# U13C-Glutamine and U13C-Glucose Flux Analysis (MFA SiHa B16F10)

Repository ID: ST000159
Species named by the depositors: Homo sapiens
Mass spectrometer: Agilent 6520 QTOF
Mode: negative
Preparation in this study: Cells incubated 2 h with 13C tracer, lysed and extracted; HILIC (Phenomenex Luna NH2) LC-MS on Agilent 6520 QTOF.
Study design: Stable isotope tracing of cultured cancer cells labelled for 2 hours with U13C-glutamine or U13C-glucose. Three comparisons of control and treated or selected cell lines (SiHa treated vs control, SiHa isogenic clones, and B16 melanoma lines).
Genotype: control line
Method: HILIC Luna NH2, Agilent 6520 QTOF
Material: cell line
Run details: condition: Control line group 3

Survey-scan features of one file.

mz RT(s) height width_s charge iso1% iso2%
469.346 222 1.7e4 20 1 22 -
283.264 223 2.5e5 19 1 19 4
788.546 223 1.4e4 31 1 48 -
787.552 223 5.9e3 32 - - -
212.087 223 5.2e3 67 - - -
281.248 224 1.9e5 20 1 20 -
467.329 224 1.6e4 22 1 28 -
269.247 224 6.9e3 16 1 26 -
301.215 225 4.4e3 21 - - -
279.232 226 1.3e4 20 1 21 -
832.643 226 4.2e3 25 - - -
267.238 227 4.0e3 17 - - -
255.233 228 2.5e5 21 1 17 3
441.316 228 1.5e4 24 - - -
259.244 228 4.2e3 22 1 25 -
187.007 229 1.4e4 17 - - -
263.259 229 5.3e3 22 - - -
261.251 229 5.3e3 20 - - -
253.217 230 3.7e4 22 1 17 -
755.544 230 7.4e3 31 - - -
759.558 230 6.3e3 27 - - -
559.209 230 5.3e3 88 - - -
310.149 231 2.3e4 51 1 16 -
859.605 231 6.5e3 23 - - -
351.220 231 6.0e3 21 1 30 -
757.549 231 4.3e3 30 - - -
747.518 233 1.5e5 28 1 43 14
750.528 233 2.2e4 27 - - -
752.529 233 5.9e3 50 - - -
753.537 234 2.5e4 27 1 42 -
779.553 234 1.0e4 48 1 43 -
241.216 235 5.7e3 24 1 20 -
776.546 236 2.6e4 57 1 48 20
297.243 236 6.4e3 19 - - -
511.299 237 7.7e3 27 - - -
342.158 237 5.0e3 71 - - -
131.090 238 4.7e4 54 1 9 -
315.165 238 1.8e4 52 - - -
283.135 240 1.2e4 7 - - -
227.201 241 1.8e4 24 - - -
686.475 241 5.8e3 33 1 46 -
881.518 241 4.8e3 23 - - -
509.288 242 3.5e4 27 1 29 -
758.569 242 5.7e3 32 - - -
130.087 243 6.3e5 56 - - -
269.215 243 7.4e3 4 - - -
118.041 244 2.9e4 91 - - -
375.140 244 1.9e4 87 1 11 -
181.071 244 1.7e4 89 1 9 -
698.557 244 1.5e4 28 1 47 14
381.153 244 5.6e3 49 - - -
312.163 244 4.1e3 45 - - -
316.169 245 3.2e5 52 1 8 2
184.072 245 9.5e3 56 - - -
734.532 245 9.0e3 39 - - -
378.146 247 5.0e4 49 - - -
483.271 247 6.3e3 28 - - -
855.505 247 5.3e3 22 1 56 -
283.129 249 1.3e4 10 - - -
149.054 249 1.2e4 62 - - -
269.210 249 7.2e3 23 1 20 -
185.076 250 1.6e5 57 - - -
379.145 250 1.4e5 48 1 2 -
883.534 250 4.7e4 23 1 57 -
801.562 250 1.5e4 39 1 59 34
89.041 250 9.4e3 90 - - -
74.024 250 9.2e3 69 - - -
377.145 250 5.9e3 50 - - -
123.048 251 2.6e4 62 - - -
857.518 251 2.4e4 22 1 52 -
564.229 251 6.1e3 40 - - -
157.036 251 5.2e3 43 - - -
735.534 251 5.1e3 41 - - -
763.528 251 4.8e3 16 - - -
565.228 252 1.4e4 48 - - -
154.062 252 4.4e3 58 - - -
167.065 253 1.7e4 58 - - -
61.021 254 2.3e4 78 - - -
105.038 254 1.1e4 65 - - -
289.051 254 8.4e3 116 - - -
100.031 254 4.2e3 92 - - -
136.051 255 5.9e3 66 - - -
481.257 255 4.9e3 29 - - -
430.220 255 4.1e3 23 - - -
92.035 256 5.1e4 66 - - -
833.519 256 2.5e4 20 - - -
808.503 257 5.6e3 20 1 42 -
871.546 257 5.1e3 23 1 69 -
836.529 258 3.0e4 20 - - -
859.535 258 2.3e4 20 1 63 -
199.169 258 4.2e3 31 - - -
834.522 259 1.4e4 20 - - -
269.144 259 9.1e3 42 - - -
835.537 259 8.0e3 57 - - -
807.507 259 5.6e3 19 - - -
810.512 259 5.6e3 21 - - -
869.555 259 4.2e3 25 1 69 -
302.155 260 1.6e5 43 - - -
887.568 260 1.8e4 86 - - -
296.134 260 1.1e4 52 - - -
888.560 261 1.4e4 36 1 46 41
837.533 261 1.3e4 21 1 71 -
885.549 262 6.3e4 35 1 66 -
293.175 262 6.0e3 34 1 21 -
720.495 262 4.2e3 41 - - -
862.557 263 1.9e4 54 - - -
303.158 263 1.0e4 43 - - -
301.152 263 9.7e3 44 - - -
244.137 264 4.9e3 29 - - -
864.560 266 2.0e4 55 1 48 -
88.041 273 2.7e4 106 - - -
248.972 273 7.9e3 198 - - -
405.154 274 1.3e4 99 - - -
271.100 276 8.9e3 68 - - -
255.132 276 7.4e3 39 - - -
253.123 278 4.6e3 32 - - -
116.072 279 4.0e5 66 1 7 1
269.135 279 7.5e3 9 - - -
285.100 280 6.4e3 261 - - -
861.558 282 2.8e4 56 - - -
465.173 282 4.5e3 70 - - -
866.569 283 6.4e3 69 - - -
350.154 286 4.9e4 36 - - -
351.153 287 6.5e3 38 - - -
157.123 291 2.1e4 41 1 12 -
317.127 292 8.3e3 43 - - -
171.138 292 4.5e3 41 - - -
847.610 294 5.2e3 31 - - -
166.076 297 4.0e3 41 - - -
790.558 298 1.8e4 44 1 50 30
344.134 298 6.1e3 50 - - -
406.156 300 4.6e3 82 - - -
165.074 303 3.7e4 45 - - -
283.114 303 1.8e4 70 - - -
164.071 306 3.6e5 43 - - -
147.045 306 2.3e4 44 - - -
390.157 306 4.2e3 37 - - -
817.578 307 6.4e3 47 - - -
299.087 308 4.9e3 64 - - -
389.164 309 1.1e4 29 - - -
816.575 310 1.2e4 48 - - -
334.132 312 1.6e4 40 - - -
484.222 312 9.5e3 115 - - -
192.049 313 5.9e3 41 - - -
203.082 314 1.0e5 38 1 13 2
129.055 314 3.5e4 51 - - -
323.106 314 1.2e4 50 - - -
356.134 314 8.4e3 34 1 21 -
493.195 315 9.9e3 24 1 23 -
171.103 315 8.6e3 55 - - -
746.512 315 6.1e3 36 - - -
688.491 315 5.1e3 39 1 43 -
229.134 317 8.7e3 50 - - -
764.527 317 6.1e3 40 1 56 -
307.112 318 1.1e5 48 1 18 7
714.507 318 1.1e4 45 1 46 -
333.094 318 8.7e3 46 - - -
148.043 321 6.7e4 57 - - -
615.230 321 7.8e3 27 1 35 19
239.076 323 5.0e3 90 - - -
301.095 325 4.5e3 50 - - -
387.164 326 4.2e3 61 - - -
179.055 342 1.9e4 145 - - -
370.107 344 1.8e4 47 - - -
863.562 348 8.6e3 140 - - -
114.056 349 8.1e3 63 - - -
343.089 349 5.3e3 75 - - -
61.989 351 7.3e3 50 - - -
804.576 355 5.5e3 56 - - -
130.053 357 1.0e4 72 - - -
130.084 359 1.1e4 71 - - -
722.512 369 5.7e3 61 - - -
980.016 370 2.5e5 4 1 20 4
119.036 370 1.5e5 4 1 7 -
1040.039 370 1.2e5 3 1 26 -
805.985 370 5.9e4 4 1 17 -
966.001 370 5.7e4 3 1 44 8
982.993 370 1.5e4 3 - - -
996.010 370 1.2e4 8 1 25 -
1001.919 370 9.9e3 3 1 23 -
999.920 370 9.1e3 4 - - -
705.990 370 8.2e3 4 - - -
237.091 370 6.7e3 4 - - -
691.976 370 5.8e3 4 - - -
955.971 371 3.3e4 4 1 20 33
599.316 377 5.6e3 71 - - -
748.527 381 1.1e4 47 1 48 18
353.147 381 7.3e3 104 - - -
172.957 382 2.0e4 111 - - -
600.314 383 8.0e3 39 1 36 -
762.564 384 6.3e3 32 1 49 -
221.053 386 5.5e3 40 - - -
597.304 386 5.4e3 32 - - -
389.125 387 9.3e3 44 - - -
316.120 394 6.1e3 89 - - -
242.079 396 4.1e3 87 - - -
371.059 398 1.4e4 25 1 25 -
792.572 402 5.0e3 61 1 48 -
832.516 408 4.3e3 25 1 55 -
154.946 409 1.3e4 110 - - -
572.480 411 8.7e3 37 - - -
806.499 415 5.1e3 22 1 54 -
574.480 416 4.2e3 38 - - -
202.048 420 6.8e3 39 - - -
820.581 422 9.8e3 66 1 51 20
383.121 423 5.8e3 31 1 27 -
939.644 423 4.9e3 40 - - -
808.512 424 4.0e3 30 1 69 -
818.591 427 2.9e4 66 - - -
834.528 427 8.3e3 34 - - -
536.504 427 6.5e3 47 1 44 21
465.173 427 4.9e3 71 1 39 -
181.068 428 2.2e4 68 - - -
160.042 430 5.5e3 25 1 16 14
596.524 431 8.9e3 40 1 43 21
406.155 431 5.5e3 79 - - -
835.532 433 5.1e3 36 - - -
192.065 435 2.0e4 26 - - -
819.594 435 1.5e4 66 - - -
193.060 436 4.1e3 64 - - -
327.062 440 8.5e3 50 - - -
478.162 442 5.3e3 49 - - -
1040.041 444 2.3e4 4 1 28 5
966.000 444 1.1e4 4 - - -
758.498 445 5.0e3 27 - - -
176.038 446 1.6e4 38 - - -
883.584 446 8.7e3 52 - - -
618.429 446 4.4e3 32 - - -
884.588 449 4.5e3 56 - - -
844.606 452 6.8e3 79 1 52 -
732.481 453 7.4e3 31 1 47 -
836.542 457 5.2e3 54 - - -
180.065 461 2.1e5 68 - - -
163.039 461 5.7e3 69 - - -
248.969 467 4.2e3 26 - - -
146.026 471 9.1e3 46 - - -
190.052 474 6.4e3 34 - - -
786.527 475 1.7e4 37 1 46 -
742.537 476 1.1e4 58 - - -
760.512 477 3.6e4 37 1 48 -
749.078 477 1.3e4 33 1 24 33
716.522 477 7.5e3 46 1 48 -
521.031 478 1.1e4 53 1 19 24
624.064 478 1.0e4 34 - - -
874.094 479 9.2e3 27 1 29 -
124.006 481 5.1e5 54 1 4 5
178.048 481 1.9e4 38 1 14 -
166.016 481 5.0e3 25 - - -
743.541 481 4.9e3 57 - - -
499.049 482 3.5e4 41 1 14 22
249.020 482 3.5e4 47 1 9 11
762.519 482 4.9e3 39 1 50 -
117.055 482 4.6e3 62 - - -
896.075 482 4.0e3 39 - - -
771.060 483 5.6e3 41 1 25 -
286.976 484 5.0e3 69 - - -
812.543 484 4.7e3 67 1 54 -
203.049 486 4.1e3 40 - - -
271.002 489 2.7e4 67 1 10 -
265.045 492 6.0e3 27 - - -
181.963 509 5.0e3 37 - - -
794.546 516 6.9e3 88 - - -
800.543 522 4.4e3 46 - - -
775.532 523 4.9e3 50 - - -
774.528 526 1.0e4 50 - - -
700.526 530 1.2e4 58 1 49 -
417.068 532 4.2e3 3 - - -
325.027 533 6.3e3 85 1 30 42
74.023 535 1.7e4 64 - - -
118.048 536 1.3e5 68 - - -
726.541 536 4.9e3 85 - - -
367.241 538 5.6e3 92 1 31 -
442.133 539 4.0e3 99 - - -
247.038 541 2.1e4 91 1 14 -
441.130 542 1.2e4 101 - - -
218.082 546 6.6e3 34 - - -
345.087 547 5.7e3 88 - - -
223.047 554 8.0e3 85 - - -
443.129 554 5.3e3 97 - - -
221.050 555 2.0e4 83 - - -
274.048 555 4.8e3 89 - - -
131.080 555 4.5e3 45 - - -
174.085 556 6.8e3 43 - - -
145.060 557 5.8e3 36 - - -
255.094 559 1.0e4 47 1 12 -
155.044 563 7.7e3 39 - - -
788.544 564 5.1e4 56 1 48 -
189.032 564 2.1e4 46 - - -
790.569 564 9.7e3 52 - - -
814.559 574 5.1e3 55 - - -
312.906 574 4.2e3 31 - - -
208.932 577 5.4e3 47 - - -
221.109 578 1.6e4 52 - - -
258.919 578 1.2e4 30 - - -
791.579 578 4.3e3 50 1 79 -
780.565 582 7.7e3 71 1 53 52
330.917 582 5.7e3 29 1 26 46
119.036 586 7.2e4 4 1 7 -
955.972 586 5.7e4 24 1 19 35
1040.039 586 4.3e4 4 1 26 -
805.985 586 2.6e4 4 1 17 -
966.001 586 1.3e4 4 - - -
261.054 586 7.0e3 82 - - -
982.993 586 6.0e3 7 1 25 -
312.091 587 4.3e3 15 1 28 -
216.066 588 1.4e4 55 1 19 -
270.974 588 5.2e3 19 - - -
219.077 589 2.1e4 54 - - -
273.985 589 8.0e3 20 1 18 13
286.103 589 4.6e3 14 - - -
205.062 590 7.4e4 11 1 7 -
202.052 590 4.3e4 11 1 14 -
224.021 590 3.5e4 12 1 10 11
227.031 590 2.7e4 13 1 7 6
301.998 590 1.3e4 12 1 16 15
221.011 590 1.1e4 11 1 16 -
201.056 590 1.0e4 11 - - -
305.009 590 1.0e4 11 - - -
117.034 590 4.6e3 15 - - -
239.069 591 2.3e4 14 1 10 7
204.066 591 2.1e4 11 - - -
181.049 591 1.8e4 13 1 10 -
208.072 591 8.0e3 13 - - -
332.060 591 6.6e3 27 - - -
300.039 591 5.1e3 18 - - -
152.000 591 4.9e3 14 - - -
298.988 591 4.1e3 9 - - -
207.093 592 2.0e4 11 - - -
115.020 592 8.1e3 14 - - -
282.079 594 4.4e3 9 - - -
190.052 595 1.5e5 11 1 6 -
193.061 595 1.1e5 11 - - -
192.063 595 3.3e4 11 - - -
186.044 595 1.1e4 11 - - -
802.560 595 8.7e3 48 - - -
187.041 596 4.7e4 11 1 14 -
189.051 596 4.5e4 10 - - -
160.060 596 1.1e4 16 1 11 11
291.995 597 4.4e3 17 - - -
215.033 602 5.5e4 16 - - -
218.103 605 2.2e5 19 1 10 -
322.076 605 2.0e4 23 1 20 8
212.021 605 8.8e3 21 1 14 -
438.163 605 6.7e3 17 - - -
256.077 605 5.3e3 21 - - -
254.080 606 1.4e4 16 - - -
146.080 606 1.1e4 21 - - -
803.564 606 4.6e3 46 - - -
955.972 607 1.4e4 43 1 23 -
321.080 607 5.1e3 23 - - -
437.208 607 4.4e3 8 - - -
957.970 610 4.6e3 54 - - -
154.061 614 9.4e4 39 1 9 1
128.035 615 3.3e4 17 - - -
287.142 619 4.0e3 20 - - -
214.047 624 2.1e4 37 - - -
146.045 629 6.0e4 21 1 8 -
148.052 632 7.4e3 21 1 12 -
116.035 632 6.9e3 21 1 8 -
74.025 632 6.2e3 22 - - -
176.044 636 7.8e3 47 - - -
188.939 647 4.3e3 22 - - -
232.924 648 4.2e3 34 - - -
273.127 655 1.2e4 21 - - -
139.043 660 1.1e4 21 - - -
135.029 661 2.5e4 20 1 8 -
440.943 678 4.4e3 84 - - -
216.098 679 8.6e3 34 - - -
405.156 685 8.4e3 60 - - -
504.995 686 5.3e3 65 - - -
285.099 686 4.2e3 60 - - -
470.031 686 4.1e3 59 - - -
271.099 687 5.4e3 71 - - -
509.020 688 9.4e3 66 - - -
738.995 688 4.3e3 53 1 27 -
532.981 689 7.9e3 83 - - -
127.001 689 5.6e3 81 - - -
387.025 690 4.4e4 65 1 14 -
656.994 690 7.7e3 57 1 25 -
263.012 691 8.4e3 106 - - -
340.989 691 5.2e3 94 - - -
469.028 692 2.3e4 60 - - -
551.031 692 1.4e4 57 - - -
427.018 693 1.6e4 74 1 13 -
142.020 693 1.4e4 95 - - -
574.992 693 1.4e4 65 - - -
633.031 693 7.3e3 50 - - -
305.022 695 4.7e4 70 - - -
223.019 695 2.5e4 77 - - -
492.989 696 1.7e4 77 - - -
141.017 697 2.9e5 93 - - -
422.992 697 4.5e3 75 - - -
59.015 699 5.7e4 102 - - -
345.015 699 2.6e4 88 - - -
410.987 699 2.5e4 92 - - -
614.983 701 5.3e3 68 - - -
362.974 701 4.9e3 96 - - -
306.026 702 4.8e3 68 1 25 -
165.040 706 4.2e3 51 - - -
245.043 714 2.4e4 26 1 9 -
